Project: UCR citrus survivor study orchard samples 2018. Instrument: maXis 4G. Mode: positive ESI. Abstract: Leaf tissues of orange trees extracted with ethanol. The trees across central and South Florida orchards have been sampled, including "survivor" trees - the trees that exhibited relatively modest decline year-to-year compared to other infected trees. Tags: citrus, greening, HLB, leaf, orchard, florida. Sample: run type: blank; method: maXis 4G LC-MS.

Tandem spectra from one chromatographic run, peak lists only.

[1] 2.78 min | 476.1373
mz,intensity
229.087,31
230.092,5
245.116,12
251.068,100
252.071,10
269.079,15
371.110,5

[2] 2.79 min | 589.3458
mz,intensity
81.030,17
125.057,22
163.150,8
229.088,7
243.172,40
265.085,27
266.085,8
327.163,11
345.240,100
346.248,9
349.138,55
371.102,18
372.108,7
476.134,15

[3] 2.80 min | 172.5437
mz,intensity
84.959,46
88.013,17
89.963,17
104.011,32
132.000,49
137.025,30
143.023,56
150.016,60
152.026,25
154.921,20
155.083,21
160.014,24
161.034,24
170.042,100

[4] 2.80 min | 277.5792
mz,intensity
152.031,16
187.042,17
206.966,15
219.107,17
225.053,16
229.084,37
257.066,35
258.998,16
259.097,28
260.897,18
264.076,16
264.992,15
266.069,78
275.079,100

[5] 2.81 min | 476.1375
mz,intensity
229.086,44
245.117,9
251.068,100
252.072,9
269.079,20
371.101,7

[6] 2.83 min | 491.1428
mz,intensity
229.087,15
243.101,9
245.119,5
251.069,23
259.096,18
260.103,16
261.101,6
265.084,100
266.086,7
267.099,15
269.080,5
281.074,7
386.110,13

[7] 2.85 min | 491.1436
mz,intensity
189.056,12
229.084,17
230.050,8
230.091,9
251.068,19
259.099,19
260.099,32
265.084,100
266.089,11
267.097,21
269.078,6
272.075,8
281.075,6
386.108,14

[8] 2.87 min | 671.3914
mz,intensity
81.029,7
125.057,22
183.097,6
243.173,25
244.171,6
345.239,64
346.242,30
347.244,5
349.140,100
350.147,17
417.122,4

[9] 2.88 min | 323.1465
mz,intensity
239.072,12
241.046,6
253.088,9
255.065,8
281.080,100
282.023,7
282.082,25
285.106,5
290.079,12
297.113,9
299.093,21
300.095,7
321.155,5
323.144,15

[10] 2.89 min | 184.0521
mz,intensity
97.968,42
113.962,31
118.017,22
128.058,23
131.974,24
141.959,50
152.029,36
158.862,21
159.971,26
161.037,63
170.040,100
173.048,48
179.049,44
182.053,50

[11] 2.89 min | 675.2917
mz,intensity
81.031,8
125.057,10
141.022,5
159.043,5
161.131,9
180.092,5
203.182,6
229.083,8
245.175,5
345.062,5
345.239,23
346.242,7
349.141,100
350.144,62

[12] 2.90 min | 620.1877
mz,intensity
143.086,42
211.075,48
229.088,47
254.936,49
274.925,54
289.094,43
297.017,43
305.047,53
365.119,43
371.102,68
393.110,44
393.296,49
401.125,100
507.550,46

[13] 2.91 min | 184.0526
mz,intensity
113.962,16
129.028,12
129.068,27
141.961,31
143.026,15
152.029,25
154.024,13
159.971,20
161.035,59
170.042,100
173.047,17
179.044,14
180.059,12
182.048,20

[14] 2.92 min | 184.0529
mz,intensity
97.972,32
113.964,41
123.044,14
141.959,73
143.024,18
152.031,36
159.038,19
159.969,100
161.035,45
163.116,12
170.040,48
173.043,27
178.055,16
182.053,69

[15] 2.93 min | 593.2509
mz,intensity
107.085,12
213.056,10
229.086,18
265.086,16
266.074,13
267.075,9
275.075,10
285.044,13
337.103,9
349.139,100
350.140,19
369.102,9
371.111,38
477.150,14

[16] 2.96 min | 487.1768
mz,intensity
205.047,5
213.053,5
217.048,5
217.085,6
227.070,6
229.048,9
229.087,21
243.103,8
259.096,100
260.098,22
386.111,5

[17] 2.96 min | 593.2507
mz,intensity
213.049,10
229.084,13
248.057,11
257.063,16
265.086,17
266.069,25
275.073,16
303.054,12
346.245,24
349.141,100
350.146,33
371.103,31
476.139,14
483.156,11

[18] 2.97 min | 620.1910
mz,intensity
212.914,33
229.088,33
232.920,35
254.916,24
281.071,55
295.151,39
296.115,24
297.042,25
361.234,29
380.111,24
386.112,45
401.109,100
476.137,24
540.003,29

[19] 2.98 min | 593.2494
mz,intensity
257.063,21
259.067,7
265.086,13
266.074,15
303.052,9
345.249,14
346.242,14
349.139,100
350.143,40
365.092,7
369.109,9
371.106,25
372.108,14
476.145,10

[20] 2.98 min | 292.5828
mz,intensity
251.068,100
252.069,12
269.076,16
270.085,5

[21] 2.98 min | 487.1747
mz,intensity
189.053,8
205.051,7
217.057,4
227.073,7
229.050,11
229.086,31
243.102,19
244.072,4
245.117,7
259.096,100
260.097,18

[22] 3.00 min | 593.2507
mz,intensity
229.087,9
243.173,6
248.061,7
265.084,7
266.072,8
267.107,7
275.072,7
345.239,9
346.246,7
349.141,100
350.142,16
362.093,6
371.102,24
476.136,8

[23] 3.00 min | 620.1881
mz,intensity
163.149,70
205.032,45
257.083,43
263.066,65
266.077,44
269.936,54
281.068,62
321.062,55
369.029,48
378.983,47
393.294,49
401.119,100
506.138,59
540.001,53

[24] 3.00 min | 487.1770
mz,intensity
189.054,9
217.048,4
227.069,4
229.049,8
229.089,27
230.091,5
243.101,12
245.118,7
259.097,100
260.099,17

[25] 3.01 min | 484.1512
mz,intensity
189.055,6
205.050,6
213.054,4
229.049,19
229.086,28
243.101,6
245.116,6
251.069,6
252.068,10
259.096,100
260.099,12
370.093,5

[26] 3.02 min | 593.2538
mz,intensity
81.031,13
163.150,9
221.192,8
229.088,8
265.088,20
285.045,9
345.245,16
346.242,23
349.144,100
350.150,30
371.107,40
372.111,10
380.106,12
476.138,15

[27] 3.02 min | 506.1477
mz,intensity
229.047,5
229.085,11
251.068,54
259.097,41
260.102,12
265.086,9
269.080,8
281.079,100
282.084,13
299.089,20
300.093,6
401.115,7

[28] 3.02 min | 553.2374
mz,intensity
107.084,22
160.997,14
220.051,15
229.086,19
239.069,23
241.083,21
259.101,19
271.092,46
323.144,20
327.163,100
328.168,33
341.093,17
345.062,23
406.240,16

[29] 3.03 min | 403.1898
mz,intensity
80.948,75
177.008,37
257.066,41
275.080,28
285.043,27
334.125,23
335.125,51
336.131,36
336.994,28
371.105,100
378.047,23
386.115,31
394.123,29
403.190,88

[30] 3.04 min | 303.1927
mz,intensity
107.085,18
134.019,10
201.169,13
203.021,10
203.180,19
220.024,11
258.076,14
259.094,17
271.156,12
272.071,19
273.070,15
281.073,43
282.059,10
290.079,100

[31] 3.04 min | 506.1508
mz,intensity
229.087,16
245.116,5
251.069,48
252.073,5
259.096,32
260.099,5
265.083,11
269.080,7
281.079,100
282.083,10
299.090,17

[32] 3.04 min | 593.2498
mz,intensity
81.032,9
211.070,6
229.089,9
244.174,10
265.083,6
266.066,16
275.076,6
327.160,6
345.239,7
346.250,12
349.142,100
350.146,21
371.104,19
476.150,9

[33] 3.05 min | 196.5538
mz,intensity
89.964,8
124.036,7
134.019,14
142.018,6
143.026,20
152.031,65
161.035,100
165.070,9
167.093,7
169.064,8
170.040,83
179.046,50
182.052,14
193.057,43

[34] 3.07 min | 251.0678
mz,intensity
95.083,2
105.034,2
138.870,3
143.107,2
145.021,4
173.098,2
181.035,2
183.044,2
194.119,2
195.061,3
211.067,3
229.039,1
242.094,3
251.070,100

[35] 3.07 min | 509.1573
mz,intensity
251.068,46
252.073,7
265.084,8
267.098,4
269.078,8
281.079,100
282.082,18
299.090,19

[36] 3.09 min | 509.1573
mz,intensity
251.069,61
252.070,10
265.083,11
269.079,8
281.079,100
282.084,19
299.088,23
300.092,5

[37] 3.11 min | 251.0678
mz,intensity
93.087,3
121.047,1
121.099,3
135.078,1
155.072,2
167.106,3
195.060,5
204.962,2
229.087,3
233.114,2
239.799,3
245.075,3
246.719,2
251.067,100

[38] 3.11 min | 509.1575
mz,intensity
251.068,49
252.071,8
265.083,8
269.078,11
281.079,100
282.082,17
299.090,14
300.092,5

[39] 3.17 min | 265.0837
mz,intensity
128.058,7
141.020,23
147.117,8
180.071,7
187.119,6
189.059,6
197.062,8
200.061,9
218.073,14
219.101,9
229.083,11
241.087,16
262.036,10
265.086,100

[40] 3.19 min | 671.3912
mz,intensity
81.032,8
95.085,5
125.056,14
126.058,8
163.147,9
243.174,19
244.173,11
345.240,70
346.242,26
349.143,100
350.145,14
430.133,4
435.134,5
447.096,5

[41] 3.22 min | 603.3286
mz,intensity
81.030,9
125.056,19
243.174,35
244.176,5
259.098,7
261.182,5
280.131,5
281.079,19
345.240,100
346.248,21
349.142,62
350.149,11
386.110,4
491.143,6

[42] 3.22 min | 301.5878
mz,intensity
91.042,9
143.026,10
153.073,9
175.039,15
205.079,10
213.051,15
229.086,21
230.089,16
232.107,10
270.124,12
271.022,11
276.973,9
281.079,32
290.079,100

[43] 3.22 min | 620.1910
mz,intensity
258.102,49
259.102,42
266.022,41
281.074,87
295.147,62
361.237,57
379.214,45
387.119,52
391.984,47
393.302,59
402.120,88
491.153,100
506.145,63
506.657,66

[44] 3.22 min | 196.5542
mz,intensity
115.031,11
124.016,7
129.067,14
133.043,12
134.021,26
143.026,24
152.031,36
156.954,9
161.036,100
170.041,97
173.048,14
179.046,51
182.050,23
193.058,55

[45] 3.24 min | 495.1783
mz,intensity
251.069,40
252.071,11
265.084,100
266.084,10
267.101,49
268.108,4
269.071,5
283.094,5
285.112,7
365.108,4
380.114,7

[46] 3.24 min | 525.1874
mz,intensity
141.021,4
265.086,100
266.090,18
267.099,30
268.102,7
281.078,61
282.085,9
285.111,10
299.087,14
303.057,6
405.129,6

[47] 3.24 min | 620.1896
mz,intensity
226.949,31
244.106,28
259.095,43
259.155,28
272.057,29
281.076,27
293.133,31
349.061,36
395.121,34
401.114,60
402.139,27
491.135,29
506.147,100
617.219,27

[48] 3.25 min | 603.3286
mz,intensity
81.031,23
125.057,24
183.104,6
229.085,6
243.169,35
281.076,19
299.085,6
345.242,100
346.244,37
349.140,80
350.145,9
386.100,6
395.107,6
491.141,8

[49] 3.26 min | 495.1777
mz,intensity
251.069,47
252.072,6
265.083,100
266.080,8
267.100,44
268.103,9
380.112,4

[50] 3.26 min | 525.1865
mz,intensity
163.148,4
231.099,5
265.084,100
266.076,7
267.098,33
280.141,4
281.077,61
282.082,20
285.106,7
299.087,16
387.116,5
405.118,6
411.130,4

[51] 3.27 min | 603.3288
mz,intensity
81.031,20
125.057,21
163.148,5
243.173,43
244.175,8
259.095,6
281.078,12
299.095,5
345.239,100
346.243,27
349.141,69
350.145,7
386.108,11
491.139,6

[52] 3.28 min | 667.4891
mz,intensity
81.032,5
95.086,6
96.091,6
125.059,5
203.179,9
243.174,23
343.227,5
345.240,100
346.244,11
349.139,32
350.140,11
401.123,4
410.126,7
540.685,4

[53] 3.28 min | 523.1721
mz,intensity
163.147,8
229.088,9
259.095,13
265.085,100
266.084,27
267.098,37
280.097,5
281.079,80
282.079,8
283.083,7
297.055,5
299.090,15
308.123,5
371.101,8

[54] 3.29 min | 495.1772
mz,intensity
251.069,34
252.071,6
265.083,100
266.088,12
267.099,34
268.100,7
269.078,5

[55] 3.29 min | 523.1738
mz,intensity
81.070,10
229.086,7
259.097,7
265.032,6
265.082,100
266.087,27
267.099,33
281.078,42
282.083,13
283.093,6
299.089,9
371.104,13
387.109,9
521.135,7

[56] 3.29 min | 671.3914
mz,intensity
81.030,21
125.058,12
163.147,6
183.097,6
203.178,8
243.170,28
244.175,16
245.120,6
345.240,60
346.247,26
347.251,6
349.140,100
350.146,20
441.144,8

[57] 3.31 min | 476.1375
mz,intensity
229.086,34
245.119,13
251.068,100
252.070,6
269.079,14
371.102,8

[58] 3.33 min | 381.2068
mz,intensity
111.149,9
229.080,15
230.099,12
248.056,11
257.080,23
259.095,12
266.066,22
267.056,10
275.072,13
313.145,100
314.156,16
343.137,9
371.106,55
372.104,18

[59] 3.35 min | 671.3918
mz,intensity
81.031,13
125.059,14
203.181,5
204.180,7
243.172,16
244.176,4
261.183,5
345.239,57
346.244,33
349.141,100
350.149,29
351.146,6
401.113,7
429.122,6

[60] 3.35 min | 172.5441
mz,intensity
84.957,11
88.012,19
95.084,18
115.031,16
132.004,38
134.023,12
143.024,15
143.994,13
146.964,17
150.016,74
152.032,22
168.058,11
170.042,100

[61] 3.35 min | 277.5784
mz,intensity
121.029,19
132.961,16
133.072,16
152.063,16
177.007,15
236.025,20
255.984,15
257.071,24
259.098,19
260.108,23
266.066,30
274.084,25
275.075,100
276.073,23

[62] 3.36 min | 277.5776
mz,intensity
84.956,22
147.080,15
175.040,29
179.045,14
229.090,20
251.083,25
257.066,25
259.105,17
260.099,16
266.070,41
268.107,16
274.053,21
274.098,17
275.077,100

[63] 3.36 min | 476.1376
mz,intensity
229.085,27
230.090,5
245.117,7
251.069,100
252.073,7
269.077,17
371.101,8

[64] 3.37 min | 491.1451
mz,intensity
189.055,6
229.085,15
230.090,7
243.104,9
245.116,14
251.067,31
259.096,28
260.103,20
261.187,7
263.057,5
265.084,100
266.088,16
267.098,22
386.112,16

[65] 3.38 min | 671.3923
mz,intensity
81.031,8
125.057,16
183.100,6
243.170,16
244.173,5
345.190,5
345.240,74
346.244,36
347.241,4
349.140,100
350.140,16

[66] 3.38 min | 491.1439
mz,intensity
229.088,22
230.054,11
230.091,16
251.072,19
259.098,28
260.099,55
261.106,8
261.183,8
265.084,100
266.087,14
267.101,18
283.095,10
380.115,8
386.111,21

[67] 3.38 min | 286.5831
mz,intensity
112.025,18
129.068,25
213.055,41
217.087,24
229.085,100
247.079,16
249.053,14
257.065,25
266.071,82
267.074,16
274.068,18
275.075,99
283.085,26
285.041,31

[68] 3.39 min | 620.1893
mz,intensity
198.068,32
227.951,33
229.086,47
259.096,41
265.949,33
281.073,48
290.078,34
361.207,46
385.086,48
386.106,47
393.116,53
401.121,100
540.002,38
571.124,42

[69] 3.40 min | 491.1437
mz,intensity
189.053,6
229.085,10
230.090,9
245.119,13
251.068,25
259.095,17
260.102,15
265.083,100
266.088,13
267.100,21
269.080,6
272.072,6
386.107,9
395.118,7

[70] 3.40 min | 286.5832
mz,intensity
115.058,13
154.036,12
155.087,18
170.038,11
180.147,9
220.937,11
229.085,100
248.060,16
257.065,16
266.063,19
266.239,9
267.100,9
273.063,9
275.075,94

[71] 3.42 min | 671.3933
mz,intensity
81.033,14
125.057,15
135.115,6
203.172,5
243.171,18
244.173,11
259.095,5
290.083,8
345.240,62
346.242,21
347.239,6
349.140,100
350.145,25
555.179,5

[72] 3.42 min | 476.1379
mz,intensity
229.086,31
230.089,8
245.117,13
251.068,100
252.071,10
269.080,16
371.103,7

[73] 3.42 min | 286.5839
mz,intensity
127.049,8
167.113,9
175.036,20
185.055,10
211.088,10
214.050,13
229.087,80
230.093,9
238.026,9
248.066,9
266.071,42
273.048,8
275.075,100
284.076,10

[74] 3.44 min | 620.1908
mz,intensity
81.071,33
109.101,34
131.000,33
135.115,44
156.060,34
229.087,100
272.062,38
353.948,44
362.252,42
365.112,34
378.143,49
389.171,38
401.118,43
506.130,36

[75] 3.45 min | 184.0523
mz,intensity
97.968,17
118.939,11
132.159,15
141.959,45
155.063,16
155.086,18
159.967,28
161.036,56
163.115,29
169.051,25
170.041,100
173.044,20
179.048,18
182.045,13

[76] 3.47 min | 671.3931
mz,intensity
81.030,12
125.057,13
163.151,5
243.172,22
244.176,5
345.240,81
346.244,39
349.142,100
350.145,18
426.137,5

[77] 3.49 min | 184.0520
mz,intensity
97.966,32
128.061,20
141.960,67
143.026,22
152.029,35
155.083,22
159.968,74
161.037,95
163.115,41
170.041,91
173.048,37
175.159,22
179.043,40
182.052,100

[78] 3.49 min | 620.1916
mz,intensity
243.170,26
244.073,27
245.118,67
273.007,30
285.046,31
355.219,35
365.124,36
377.111,40
384.107,30
393.121,29
395.135,29
397.029,41
401.115,100
506.158,58

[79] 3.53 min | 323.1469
mz,intensity
155.083,4
239.071,12
241.051,11
255.065,7
259.092,6
271.099,6
281.080,100
282.086,22
285.114,5
299.090,22
300.085,7
323.149,21

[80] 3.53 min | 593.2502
mz,intensity
125.057,8
229.089,7
257.068,11
265.075,7
266.069,11
285.041,9
331.231,7
346.250,9
349.143,100
350.146,22
371.103,22
379.184,7
380.118,7
476.133,13

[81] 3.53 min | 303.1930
mz,intensity
81.032,11
158.022,10
189.057,13
229.085,22
245.121,11
259.100,14
263.078,10
266.055,17
267.035,10
274.070,11
281.075,61
282.076,14
290.082,100
291.085,14

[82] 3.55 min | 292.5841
mz,intensity
251.068,100
252.072,14
269.080,15

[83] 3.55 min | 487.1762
mz,intensity
217.046,4
229.051,11
229.088,14
230.090,8
243.104,5
245.118,6
259.098,100
260.099,18
379.126,4
386.110,4

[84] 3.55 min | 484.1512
mz,intensity
189.054,7
205.052,5
206.057,5
229.051,9
229.087,33
243.103,13
251.063,5
252.074,10
253.073,13
259.097,100
260.100,15
266.066,6
271.083,5
379.123,11

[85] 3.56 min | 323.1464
mz,intensity
239.069,4
241.048,9
255.058,4
271.097,4
281.080,100
282.083,16
290.076,6
297.111,8
299.089,19
300.088,6
323.147,17

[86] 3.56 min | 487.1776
mz,intensity
189.055,6
227.071,6
229.051,12
229.086,26
230.098,4
243.100,9
244.071,5
259.097,100
260.100,19

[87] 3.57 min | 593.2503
mz,intensity
229.079,10
244.179,7
248.061,11
257.064,8
266.070,10
285.043,10
345.242,14
346.240,7
349.142,100
350.147,48
371.105,26
380.107,10
476.137,14
483.149,7

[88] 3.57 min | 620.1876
mz,intensity
211.070,54
229.082,48
248.968,56
251.070,46
263.073,72
347.041,58
361.231,46
365.174,51
384.128,57
386.112,100
401.119,76
401.278,51
500.176,59
506.150,98

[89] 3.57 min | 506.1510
mz,intensity
229.085,9
251.069,49
252.071,6
259.096,34
260.100,10
265.082,11
269.079,8
281.078,100
282.079,10
299.090,16

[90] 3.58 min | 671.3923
mz,intensity
81.032,9
125.056,12
243.172,22
244.175,5
345.240,50
346.242,30
349.142,100
350.148,18

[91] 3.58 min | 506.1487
mz,intensity
229.083,13
245.119,5
251.069,67
252.068,5
259.096,39
260.100,5
265.086,16
269.080,8
281.078,100
282.083,13
299.090,16
